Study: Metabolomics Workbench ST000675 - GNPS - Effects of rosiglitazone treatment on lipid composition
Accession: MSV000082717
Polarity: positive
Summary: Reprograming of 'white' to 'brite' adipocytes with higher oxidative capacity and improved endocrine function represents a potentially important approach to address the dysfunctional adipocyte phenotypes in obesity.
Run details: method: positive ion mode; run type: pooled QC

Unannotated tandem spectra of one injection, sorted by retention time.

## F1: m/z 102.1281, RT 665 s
strong (>30%): 102.129
medium (5-30%): 74.099 72.084 60.085 60.049 58.069
weak (<5%): 57.075

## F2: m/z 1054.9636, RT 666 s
strong (>30%): 1054.968
medium (5-30%): 772.751 88.113
weak (<5%): 972.818 952.843 896.777 798.750 774.776

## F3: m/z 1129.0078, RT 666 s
strong (>30%): 1129.006 855.743
medium (5-30%): 829.728 603.534 601.515 599.501 577.516 575.501 573.485
weak (<5%): 857.753

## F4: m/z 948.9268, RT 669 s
strong (>30%): 675.627 649.608 648.600 577.517
medium (5-30%): 674.615 651.617 650.612 647.596 605.539 576.506

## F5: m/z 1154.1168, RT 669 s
strong (>30%): 1154.110
medium (5-30%): 1136.859 1118.854 1058.753 880.744 880.714 601.520 578.525 577.514 576.519

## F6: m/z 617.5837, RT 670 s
strong (>30%): 617.582
weak (<5%): 83.090 57.075

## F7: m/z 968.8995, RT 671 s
strong (>30%): 951.875 671.632 669.616
medium (5-30%): 965.770 697.648 603.535 601.520 599.518 599.491
weak (<5%): 627.523

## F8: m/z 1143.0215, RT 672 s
strong (>30%): 1143.023 869.751
medium (5-30%): 855.742 843.728 613.521 603.534 601.524 587.507 561.483
weak (<5%): 589.505

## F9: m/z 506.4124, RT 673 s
strong (>30%): 116.143
medium (5-30%): 88.114
weak (<5%): 506.418

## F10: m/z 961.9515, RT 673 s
strong (>30%): 662.612 661.610 604.536 603.532
medium (5-30%): 690.645 688.630 664.631 660.598 576.505 575.502

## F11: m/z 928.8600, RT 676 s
strong (>30%): 631.563 629.547 601.518
medium (5-30%): 911.802 627.533 605.546 603.533 599.504
weak (<5%): 893.784 628.537

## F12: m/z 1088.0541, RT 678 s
strong (>30%): 1071.028
medium (5-30%): 1043.031 842.825 830.723 788.767 787.758 786.746 578.518 575.498 563.539
